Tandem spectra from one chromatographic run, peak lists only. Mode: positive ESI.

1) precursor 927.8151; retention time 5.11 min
{"mzs": [110.071, 115.085, 181.097, 183.148, 198.125, 211.144, 217.134, 226.117, 226.154, 242.150, 243.141, 245.130, 309.159, 323.171, 324.228, 326.185, 339.201, 341.151, 354.180, 355.181, 396.231, 397.218, 408.260, 436.257, 452.298, 453.247, 470.235, 507.230, 511.289, 527.315, 552.306, 598.301, 606.359, 624.371, 640.381, 697.377],
 "intensities": [14, 14, 15, 39, 16, 50, 21, 100, 23, 18, 16, 13, 24, 18, 12, 13, 13, 16, 26, 14, 14, 14, 12, 20, 18, 20, 17, 28, 26, 13, 13, 16, 21, 30, 14, 18]}

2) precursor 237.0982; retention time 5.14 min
{"mzs": [101.995, 109.994, 141.050, 145.098, 149.029, 149.991, 165.013, 166.917, 167.024, 178.125, 183.071, 191.014, 209.047, 209.146, 217.017, 219.087, 221.081, 237.101],
 "intensities": [5, 8, 4, 4, 6, 5, 7, 4, 5, 5, 11, 5, 4, 4, 6, 23, 5, 100]}

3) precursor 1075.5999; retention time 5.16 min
{"mzs": [110.072, 129.101, 136.075, 169.129, 183.149, 197.126, 198.124, 211.141, 215.138, 217.133, 226.119, 226.162, 229.152, 230.115, 245.129, 257.126, 260.113, 309.154, 323.173, 324.176, 325.190, 327.163, 340.207, 354.177, 381.220, 420.230, 436.251, 453.243, 467.264, 470.241, 507.227, 598.304, 624.376, 672.361, 697.365, 777.432],
 "intensities": [18, 22, 18, 23, 76, 22, 46, 66, 53, 22, 100, 18, 17, 17, 16, 17, 23, 18, 52, 18, 16, 20, 21, 38, 17, 19, 34, 26, 19, 32, 25, 26, 29, 18, 19, 16]}

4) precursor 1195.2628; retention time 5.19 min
{"mzs": [157.095, 183.148, 203.122, 211.144, 226.117, 227.121, 230.117, 243.148, 268.127, 286.140, 323.170, 325.184, 325.225, 327.164, 339.203, 371.236, 381.211, 399.220, 408.256, 436.257, 438.297, 453.244, 456.788, 507.216, 511.280, 598.295, 599.294, 624.373, 625.374, 662.430, 663.409, 697.369, 862.477, 1059.622, 1060.608, 1143.657],
 "intensities": [15, 41, 13, 33, 100, 14, 14, 13, 52, 38, 31, 13, 17, 20, 28, 14, 32, 28, 12, 20, 12, 24, 13, 24, 23, 22, 13, 32, 20, 14, 17, 24, 14, 17, 20, 26]}

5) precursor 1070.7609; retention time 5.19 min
{"mzs": [101.071, 110.070, 115.088, 129.102, 159.089, 183.149, 197.129, 200.102, 203.121, 211.144, 226.118, 226.155, 260.106, 309.158, 323.174, 327.170, 339.199, 354.178, 356.193, 408.254, 422.238, 436.252, 437.261, 440.249, 452.276, 453.246, 507.227, 511.294, 598.294, 640.379, 784.943, 862.481, 905.487, 906.497, 946.543, 1059.617],
 "intensities": [19, 11, 16, 12, 12, 55, 17, 13, 21, 33, 100, 17, 11, 20, 19, 16, 24, 33, 15, 14, 16, 24, 12, 16, 11, 20, 20, 21, 12, 24, 12, 14, 15, 15, 14, 17]}

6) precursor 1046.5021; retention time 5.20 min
{"mzs": [110.069, 169.096, 183.151, 197.127, 198.121, 211.142, 212.149, 226.119, 230.122, 257.120, 260.108, 269.165, 309.160, 323.173, 327.165, 354.175, 388.180, 397.234, 399.228, 436.254, 453.248, 470.238, 507.223, 511.291, 583.338, 598.304, 604.833, 624.370, 662.439, 663.434, 742.921, 792.443, 889.522, 912.514, 946.542, 983.230],
 "intensities": [27, 18, 45, 16, 20, 73, 15, 100, 16, 19, 18, 16, 23, 45, 19, 40, 17, 16, 15, 28, 24, 24, 21, 40, 15, 29, 23, 38, 19, 18, 17, 16, 20, 19, 15, 17]}

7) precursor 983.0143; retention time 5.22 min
{"mzs": [110.070, 155.118, 169.133, 183.149, 197.127, 198.122, 203.119, 211.142, 226.119, 226.150, 230.111, 231.117, 242.185, 243.145, 282.181, 305.164, 309.158, 323.172, 327.163, 339.199, 354.173, 388.163, 436.260, 441.265, 453.249, 454.250, 470.242, 507.221, 511.293, 527.325, 533.310, 583.321, 624.372, 625.363, 697.370, 729.411],
 "intensities": [21, 29, 31, 55, 39, 22, 49, 50, 100, 18, 15, 19, 16, 15, 20, 15, 23, 42, 35, 28, 28, 16, 39, 25, 17, 16, 18, 26, 20, 19, 16, 18, 26, 19, 19, 19]}

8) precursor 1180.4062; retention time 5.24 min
{"mzs": [169.098, 169.133, 183.149, 197.129, 211.144, 226.119, 227.120, 245.132, 268.164, 323.169, 339.201, 340.164, 354.179, 363.168, 367.235, 410.237, 436.255, 437.253, 440.249, 453.245, 470.246, 473.243, 480.316, 511.292, 566.323, 588.278, 598.302, 624.372, 697.368, 862.472, 905.493, 911.497, 912.496, 1059.626, 1143.662, 1144.653],
 "intensities": [11, 13, 30, 13, 43, 100, 17, 11, 25, 23, 13, 18, 17, 17, 17, 19, 48, 19, 12, 17, 12, 16, 16, 19, 16, 16, 12, 18, 16, 11, 11, 25, 15, 17, 13, 17]}

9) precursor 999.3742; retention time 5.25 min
{"mzs": [101.073, 136.077, 169.135, 183.149, 187.142, 197.127, 203.123, 207.114, 211.144, 226.118, 227.124, 243.146, 268.128, 309.158, 323.171, 325.189, 327.163, 339.200, 354.173, 355.178, 381.217, 426.230, 436.258, 448.231, 453.248, 454.241, 464.228, 507.221, 511.290, 598.301, 599.300, 624.376, 625.376, 697.372, 862.489, 889.507],
 "intensities": [22, 18, 15, 67, 23, 22, 16, 15, 37, 100, 22, 18, 20, 15, 40, 21, 18, 22, 25, 18, 19, 14, 24, 14, 14, 15, 17, 23, 24, 17, 20, 15, 14, 17, 15, 14]}

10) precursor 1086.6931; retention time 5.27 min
{"mzs": [115.085, 183.151, 197.127, 198.125, 205.120, 211.143, 212.143, 226.117, 227.122, 230.111, 260.106, 268.126, 280.167, 286.141, 309.154, 323.174, 324.230, 325.198, 327.169, 354.176, 356.195, 381.211, 399.227, 426.226, 436.256, 453.251, 473.226, 473.770, 511.286, 572.822, 598.298, 624.382, 648.450, 697.378, 862.481, 1060.590],
 "intensities": [13, 43, 41, 29, 13, 68, 14, 100, 19, 15, 16, 24, 14, 35, 21, 24, 13, 18, 20, 23, 14, 25, 16, 13, 31, 30, 14, 21, 20, 16, 19, 16, 14, 28, 20, 25]}

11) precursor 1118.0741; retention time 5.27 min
{"mzs": [169.132, 183.149, 184.152, 197.124, 198.123, 211.144, 217.132, 226.119, 226.155, 227.123, 233.124, 245.127, 257.123, 282.182, 318.148, 323.170, 327.169, 340.157, 354.175, 367.236, 408.262, 410.259, 422.238, 436.260, 438.223, 453.246, 470.243, 480.322, 507.233, 511.291, 566.331, 624.362, 683.376, 862.464, 911.495, 1059.621],
 "intensities": [19, 35, 12, 16, 11, 16, 11, 100, 12, 16, 11, 11, 12, 12, 18, 26, 24, 16, 17, 11, 16, 13, 11, 24, 16, 18, 18, 12, 13, 19, 12, 18, 11, 14, 11, 16]}

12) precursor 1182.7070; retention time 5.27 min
{"mzs": [115.087, 169.097, 169.133, 183.149, 197.129, 198.123, 207.116, 211.145, 226.118, 268.165, 282.179, 323.171, 340.163, 354.175, 363.162, 367.234, 396.220, 408.260, 410.240, 436.253, 453.249, 473.237, 511.285, 566.333, 572.322, 578.299, 588.281, 598.306, 624.368, 889.536, 911.503, 912.503, 1059.622, 1074.567, 1143.644, 1144.650],
 "intensities": [13, 17, 15, 37, 18, 25, 13, 34, 100, 30, 15, 25, 21, 14, 16, 31, 12, 12, 34, 46, 19, 13, 12, 19, 11, 11, 12, 19, 26, 14, 17, 15, 12, 14, 27, 12]}

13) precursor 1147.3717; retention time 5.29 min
{"mzs": [101.073, 155.118, 169.132, 183.151, 197.131, 198.124, 203.121, 211.144, 212.147, 226.119, 231.114, 309.158, 310.209, 323.172, 324.232, 325.184, 327.166, 339.204, 356.185, 388.166, 436.258, 440.255, 452.290, 453.244, 470.248, 507.223, 511.287, 598.300, 624.372, 625.376, 721.421, 836.521, 1059.613, 1066.620, 1143.647, 1144.648],
 "intensities": [12, 29, 22, 37, 28, 21, 55, 48, 14, 100, 39, 20, 14, 27, 12, 17, 17, 14, 13, 13, 33, 15, 21, 16, 24, 12, 31, 30, 31, 12, 13, 15, 19, 16, 19, 14]}

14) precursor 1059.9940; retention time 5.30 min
{"mzs": [129.101, 155.117, 169.135, 183.151, 197.127, 198.123, 211.145, 212.109, 212.145, 213.163, 226.116, 226.148, 228.132, 268.164, 294.181, 305.160, 309.154, 323.172, 339.204, 342.187, 354.177, 396.220, 436.256, 448.233, 453.245, 466.242, 487.293, 511.291, 565.304, 572.342, 598.314, 606.358, 624.372, 625.383, 697.374, 905.479],
 "intensities": [16, 19, 22, 34, 30, 37, 55, 14, 16, 14, 100, 22, 14, 16, 17, 13, 16, 29, 20, 20, 25, 13, 36, 13, 14, 13, 16, 21, 21, 13, 13, 14, 20, 14, 18, 16]}

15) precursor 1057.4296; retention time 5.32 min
{"mzs": [101.072, 115.087, 120.078, 155.116, 157.063, 169.135, 183.150, 197.128, 198.124, 207.112, 211.145, 212.141, 226.119, 233.127, 235.110, 268.164, 294.180, 305.159, 323.171, 324.181, 327.162, 339.203, 354.177, 363.164, 396.227, 421.276, 436.251, 453.246, 464.220, 470.240, 511.284, 566.329, 624.371, 836.521, 862.480, 890.519],
 "intensities": [13, 19, 12, 15, 14, 14, 53, 30, 16, 18, 61, 19, 100, 13, 12, 16, 12, 13, 29, 12, 21, 18, 22, 22, 12, 13, 19, 14, 16, 15, 14, 17, 14, 14, 12, 14]}

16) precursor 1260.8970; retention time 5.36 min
{"mzs": [169.097, 169.133, 183.148, 198.123, 207.112, 211.143, 226.119, 268.165, 282.182, 323.173, 324.232, 327.168, 339.204, 339.240, 354.178, 355.178, 367.234, 396.221, 410.237, 422.234, 426.234, 436.252, 453.243, 470.245, 480.319, 511.283, 549.341, 566.327, 598.308, 624.374, 677.391, 889.542, 911.496, 1074.560, 1143.634, 1144.650],
 "intensities": [17, 23, 40, 23, 18, 39, 100, 23, 15, 47, 15, 18, 16, 16, 21, 16, 28, 20, 20, 14, 18, 25, 22, 20, 24, 37, 18, 23, 17, 21, 18, 15, 36, 15, 14, 14]}

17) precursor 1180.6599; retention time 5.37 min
{"mzs": [115.085, 169.096, 169.130, 183.150, 197.127, 198.124, 211.145, 226.118, 226.155, 227.117, 245.128, 268.164, 282.183, 309.148, 323.169, 324.232, 327.161, 339.199, 340.168, 354.176, 356.191, 367.235, 408.263, 410.242, 436.256, 452.287, 453.255, 480.317, 511.285, 549.337, 566.322, 624.373, 697.369, 911.498, 1143.645, 1144.641],
 "intensities": [21, 19, 20, 42, 18, 16, 37, 100, 15, 13, 16, 27, 23, 14, 37, 15, 15, 18, 14, 23, 15, 22, 13, 33, 26, 13, 19, 16, 23, 15, 22, 17, 13, 25, 19, 15]}

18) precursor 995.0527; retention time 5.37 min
{"mzs": [86.098, 120.077, 169.132, 183.150, 198.123, 207.111, 211.142, 226.118, 227.119, 233.127, 243.146, 280.165, 323.173, 327.167, 339.202, 340.166, 342.184, 354.176, 397.222, 436.253, 453.245, 454.243, 470.239, 473.242, 511.293, 533.305, 565.311, 578.302, 624.376, 648.438, 697.362, 862.480, 905.496, 911.498, 912.495, 959.522],
 "intensities": [13, 11, 17, 52, 13, 14, 56, 100, 13, 12, 12, 12, 23, 16, 13, 14, 11, 23, 12, 22, 16, 11, 12, 11, 12, 14, 14, 12, 21, 13, 11, 11, 12, 19, 11, 13]}

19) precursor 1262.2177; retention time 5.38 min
{"mzs": [181.095, 183.147, 198.119, 207.112, 211.144, 226.118, 227.120, 268.164, 294.187, 309.152, 318.144, 323.171, 327.164, 339.202, 340.158, 354.173, 367.230, 410.245, 422.235, 436.253, 453.245, 480.317, 511.283, 533.309, 566.328, 578.299, 589.293, 598.296, 624.370, 788.439, 862.498, 911.495, 1059.603, 1074.557, 1143.644, 1144.637],
 "intensities": [18, 38, 16, 23, 28, 100, 19, 21, 16, 28, 18, 19, 22, 17, 23, 20, 31, 20, 17, 41, 36, 27, 24, 18, 24, 24, 17, 19, 31, 16, 23, 17, 18, 20, 38, 17]}

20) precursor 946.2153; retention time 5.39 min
{"mzs": [101.068, 136.076, 169.093, 169.133, 183.147, 198.124, 205.115, 207.111, 211.145, 212.140, 226.119, 226.152, 228.131, 245.129, 261.123, 268.164, 282.186, 323.169, 326.187, 340.164, 354.174, 367.235, 408.260, 410.240, 436.252, 452.289, 453.246, 471.246, 507.225, 549.333, 598.305, 624.370, 636.308, 889.549, 911.493, 912.513],
 "intensities": [16, 21, 21, 21, 48, 40, 12, 18, 54, 14, 100, 13, 16, 17, 14, 24, 12, 27, 16, 30, 21, 18, 15, 25, 31, 23, 20, 13, 12, 13, 13, 14, 13, 19, 12, 13]}

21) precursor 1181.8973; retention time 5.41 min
{"mzs": [110.070, 169.134, 183.149, 197.129, 198.123, 207.111, 211.145, 226.119, 226.150, 257.122, 268.164, 282.177, 323.169, 324.177, 327.165, 367.236, 408.265, 410.237, 436.254, 453.245, 470.243, 473.240, 480.321, 511.285, 533.309, 572.323, 578.298, 598.304, 622.374, 624.368, 776.460, 862.481, 911.503, 912.488, 1059.614, 1143.640],
 "intensities": [16, 17, 43, 21, 26, 14, 50, 100, 21, 16, 24, 14, 24, 14, 15, 29, 14, 21, 54, 20, 24, 16, 18, 15, 16, 14, 15, 22, 16, 29, 16, 15, 20, 21, 18, 25]}

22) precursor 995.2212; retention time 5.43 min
{"mzs": [115.088, 136.072, 183.150, 198.125, 207.111, 209.092, 211.142, 226.119, 227.105, 227.123, 268.165, 282.178, 318.148, 323.173, 325.183, 326.188, 332.197, 340.163, 340.189, 354.176, 365.203, 408.258, 410.242, 436.256, 437.263, 452.284, 453.249, 470.244, 473.235, 511.299, 566.344, 578.300, 598.301, 624.371, 663.408, 812.439],
 "intensities": [17, 13, 44, 33, 13, 18, 33, 100, 14, 17, 20, 13, 15, 25, 16, 13, 12, 18, 15, 40, 14, 13, 28, 29, 12, 14, 21, 12, 14, 12, 12, 17, 18, 20, 13, 14]}

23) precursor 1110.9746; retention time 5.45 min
{"mzs": [101.070, 136.076, 169.135, 183.148, 197.129, 198.125, 211.142, 212.142, 226.118, 227.122, 233.130, 261.117, 268.168, 282.187, 309.153, 318.141, 323.171, 327.160, 340.165, 354.175, 363.166, 367.233, 410.240, 436.257, 448.231, 453.243, 470.234, 480.314, 511.284, 566.331, 598.306, 624.367, 636.295, 697.369, 911.496, 912.504],
 "intensities": [21, 13, 14, 33, 11, 16, 32, 12, 100, 11, 15, 10, 12, 12, 11, 10, 20, 16, 14, 20, 14, 12, 18, 19, 15, 10, 13, 16, 12, 20, 14, 18, 12, 10, 14, 16]}

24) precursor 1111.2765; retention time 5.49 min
{"mzs": [110.073, 169.103, 169.135, 183.144, 185.129, 197.126, 198.121, 207.104, 211.146, 226.119, 243.149, 261.123, 268.162, 323.174, 327.167, 339.195, 363.166, 367.232, 410.237, 422.231, 425.253, 436.258, 437.257, 453.246, 473.246, 511.285, 523.329, 549.341, 552.308, 566.331, 624.362, 697.379, 713.404, 1008.586, 1059.624, 1074.571],
 "intensities": [14, 15, 23, 37, 16, 17, 18, 15, 35, 100, 13, 13, 30, 20, 16, 14, 22, 17, 23, 14, 14, 26, 13, 18, 15, 14, 16, 17, 15, 18, 23, 13, 15, 13, 19, 13]}

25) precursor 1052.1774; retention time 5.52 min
{"mzs": [101.071, 110.072, 169.132, 171.111, 183.146, 197.129, 198.128, 211.143, 217.133, 226.119, 227.125, 230.113, 260.111, 299.172, 299.210, 310.211, 323.167, 327.169, 340.159, 342.188, 367.228, 426.236, 436.258, 437.255, 453.247, 470.239, 485.238, 533.305, 552.330, 572.326, 598.305, 624.370, 727.393, 912.518, 933.510, 946.537],
 "intensities": [20, 17, 25, 14, 31, 20, 25, 39, 14, 100, 19, 19, 13, 14, 13, 20, 21, 14, 16, 16, 16, 18, 20, 13, 13, 14, 14, 13, 13, 14, 15, 14, 13, 16, 14, 13]}

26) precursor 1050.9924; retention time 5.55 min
{"mzs": [110.070, 115.087, 169.131, 183.149, 197.123, 198.123, 203.121, 207.114, 211.145, 212.146, 226.117, 227.176, 231.119, 257.123, 268.165, 309.158, 324.224, 340.159, 340.188, 353.217, 356.191, 408.259, 436.257, 448.231, 453.240, 511.291, 535.311, 546.298, 566.327, 588.278, 615.362, 649.396, 662.414, 730.404, 889.550, 912.530],
 "intensities": [10, 16, 15, 22, 13, 12, 16, 15, 26, 12, 100, 14, 10, 10, 14, 14, 10, 13, 21, 11, 14, 10, 12, 16, 15, 13, 15, 10, 10, 10, 10, 9, 11, 13, 19, 11]}

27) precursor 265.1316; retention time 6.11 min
{"mzs": [110.982, 122.070, 135.077, 136.924, 145.005, 149.025, 173.998, 189.020, 211.100, 212.098, 227.055, 229.112, 230.117, 244.911, 247.122, 248.124, 250.904, 265.132],
 "intensities": [2, 3, 2, 2, 2, 2, 2, 2, 21, 2, 2, 41, 2, 2, 72, 8, 2, 100]}

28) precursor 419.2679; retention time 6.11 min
{"mzs": [211.100, 229.110, 230.115, 247.121, 248.126, 265.132, 266.132, 267.134, 283.141, 419.268],
 "intensities": [19, 20, 3, 65, 9, 100, 10, 3, 9, 3]}

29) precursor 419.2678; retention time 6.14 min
{"mzs": [211.101, 229.113, 247.122, 248.127, 265.131, 266.130, 266.155, 283.142, 284.147, 401.253],
 "intensities": [13, 12, 48, 9, 100, 4, 2, 12, 2, 2]}

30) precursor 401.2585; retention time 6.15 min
{"mzs": [84.958, 131.007, 135.005, 149.985, 151.982, 171.012, 177.008, 201.007, 207.023, 211.098, 227.001, 229.111, 235.050, 247.085, 247.122, 247.992, 248.923, 249.150, 265.133, 266.130, 273.922, 281.963, 283.154, 285.143, 288.149, 300.008, 304.850, 324.875, 339.216, 352.901, 357.233, 375.152, 399.179],
 "intensities": [4, 5, 5, 4, 4, 4, 6, 8, 5, 17, 5, 22, 6, 6, 85, 5, 4, 6, 100, 8, 5, 5, 10, 5, 7, 4, 4, 5, 7, 4, 5, 5, 5]}

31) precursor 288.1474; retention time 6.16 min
{"mzs": [105.068, 129.016, 146.075, 165.005, 173.050, 174.128, 174.904, 211.102, 220.884, 229.112, 229.269, 231.843, 242.197, 247.119, 247.154, 248.125, 265.094, 265.132, 266.140, 281.105, 283.136],
 "intensities": [7, 5, 5, 5, 4, 5, 5, 10, 5, 24, 5, 5, 6, 34, 10, 7, 6, 100, 13, 5, 12]}

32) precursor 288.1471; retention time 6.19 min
{"mzs": [141.015, 154.945, 165.042, 176.998, 184.114, 186.985, 188.998, 193.033, 200.142, 202.058, 203.053, 211.106, 216.952, 229.115, 247.124, 248.122, 265.132, 266.138, 266.195, 283.144, 286.273],
 "intensities": [4, 6, 5, 5, 6, 5, 4, 5, 5, 7, 4, 8, 4, 10, 54, 5, 100, 18, 6, 15, 4]}

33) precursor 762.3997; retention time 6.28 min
{"mzs": [122.061, 123.064, 134.059, 136.925, 140.069, 145.051, 152.072, 170.078, 173.010, 184.079, 188.094, 189.099, 193.034, 206.101, 220.036, 266.293, 276.059, 374.018, 406.987, 420.290, 438.300, 439.304, 462.927, 490.103, 498.286, 498.314, 516.306, 517.318, 518.311, 528.310, 546.321, 547.317, 573.093, 600.361, 726.374, 762.401],
 "intensities": [11, 5, 6, 4, 9, 4, 7, 8, 5, 17, 17, 4, 5, 8, 29, 4, 13, 4, 5, 7, 8, 5, 4, 4, 5, 7, 100, 25, 8, 13, 15, 6, 4, 5, 5, 6]}

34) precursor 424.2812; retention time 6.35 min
{"mzs": [136.931, 155.011, 165.013, 171.035, 203.036, 234.149, 237.032, 239.990, 240.104, 242.977, 252.267, 253.271, 254.272, 267.032, 270.279, 277.944, 285.026, 299.030, 307.781, 316.016, 335.183, 338.216, 340.293, 345.218, 357.231, 404.833, 407.014],
 "intensities": [5, 8, 12, 5, 5, 5, 5, 5, 5, 6, 100, 15, 8, 6, 20, 12, 5, 5, 5, 5, 7, 6, 6, 5, 7, 5, 6]}

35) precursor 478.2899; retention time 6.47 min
{"mzs": [95.111, 120.966, 121.105, 131.003, 135.117, 154.944, 164.007, 176.997, 195.001, 228.975, 272.107, 285.027, 290.301, 290.932, 306.275, 313.274, 314.273, 315.900, 321.193, 323.002, 335.248, 337.273, 353.264, 354.270, 373.872, 415.225, 416.227, 417.228, 433.230, 434.240, 435.237, 441.177, 449.193, 457.206, 459.967, 478.288],
 "intensities": [5, 8, 3, 5, 4, 4, 4, 4, 23, 3, 3, 3, 4, 4, 5, 62, 16, 4, 4, 4, 5, 19, 11, 5, 4, 7, 11, 5, 100, 46, 5, 4, 7, 7, 4, 6]}

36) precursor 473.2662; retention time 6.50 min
{"mzs": [111.041, 120.969, 145.997, 161.964, 164.009, 172.952, 176.980, 190.961, 195.000, 196.007, 210.966, 234.905, 234.990, 259.957, 270.924, 280.093, 290.817, 290.941, 308.946, 313.273, 314.277, 335.164, 346.957, 353.237, 370.735, 393.176, 397.162, 415.216, 416.063, 416.220, 431.178, 433.232, 434.244, 449.198, 457.061, 467.203],
 "intensities": [4, 10, 5, 4, 4, 4, 3, 9, 6, 4, 10, 5, 4, 4, 3, 5, 3, 4, 14, 53, 4, 3, 5, 5, 4, 5, 4, 13, 4, 4, 8, 100, 6, 14, 4, 8]}

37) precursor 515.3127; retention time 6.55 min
{"mzs": [104.108, 124.997, 140.068, 146.981, 162.944, 180.957, 184.070, 188.905, 203.047, 210.083, 216.979, 218.972, 224.047, 240.101, 259.050, 273.006, 283.021, 296.061, 296.951, 313.274, 316.946, 328.822, 366.118, 368.881, 394.296, 411.207, 437.198, 449.194, 459.250, 460.252, 464.153, 475.212, 478.258, 478.321, 481.169, 515.306],
 "intensities": [38, 4, 6, 14, 4, 4, 6, 3, 3, 3, 8, 3, 3, 3, 3, 5, 4, 4, 4, 26, 3, 3, 4, 3, 3, 3, 5, 3, 100, 9, 4, 4, 3, 6, 3, 6]}

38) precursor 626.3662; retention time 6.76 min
{"mzs": [86.060, 109.099, 111.117, 136.075, 154.084, 172.093, 190.109, 216.038, 219.177, 225.151, 228.981, 234.053, 235.055, 266.283, 288.950, 308.087, 331.949, 339.291, 340.289, 369.036, 393.979, 411.984, 478.985, 482.266, 491.162, 540.015, 541.004, 554.326, 555.317, 559.010, 561.035, 572.337, 573.340, 622.028, 623.033, 624.031],
 "intensities": [4, 7, 4, 15, 16, 7, 4, 5, 4, 4, 4, 8, 4, 4, 4, 10, 8, 75, 7, 5, 6, 5, 5, 6, 4, 5, 8, 15, 6, 6, 5, 19, 8, 6, 100, 28]}

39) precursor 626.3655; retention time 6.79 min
{"mzs": [95.089, 124.984, 154.084, 167.975, 184.069, 186.128, 234.055, 245.221, 249.988, 284.928, 297.151, 339.289, 340.297, 414.979, 415.980, 439.145, 451.543, 458.978, 460.296, 461.737, 463.231, 475.235, 478.026, 478.996, 481.236, 530.520, 533.883, 541.000, 542.010, 555.325, 559.005, 572.329, 573.334, 622.026, 623.031, 624.036],
 "intensities": [5, 5, 10, 4, 6, 5, 14, 4, 4, 4, 5, 48, 12, 8, 7, 4, 5, 5, 5, 5, 5, 5, 5, 5, 4, 5, 4, 17, 8, 7, 5, 24, 6, 15, 100, 57]}

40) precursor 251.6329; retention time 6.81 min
{"mzs": [118.922, 121.063, 136.931, 154.942, 172.950, 173.005, 174.947, 176.961, 183.980, 190.964, 198.962, 205.970, 208.970],
 "intensities": [21, 3, 43, 21, 11, 4, 4, 12, 4, 100, 4, 4, 20]}

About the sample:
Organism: Homo sapiens
Instrument: maXis
Run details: material: breast milk; extract: methanol-water (4:1); clinical group: healthy; method: positive ESI, C18 RP-UPLC, maXis Impact, 5 uL injection
Repository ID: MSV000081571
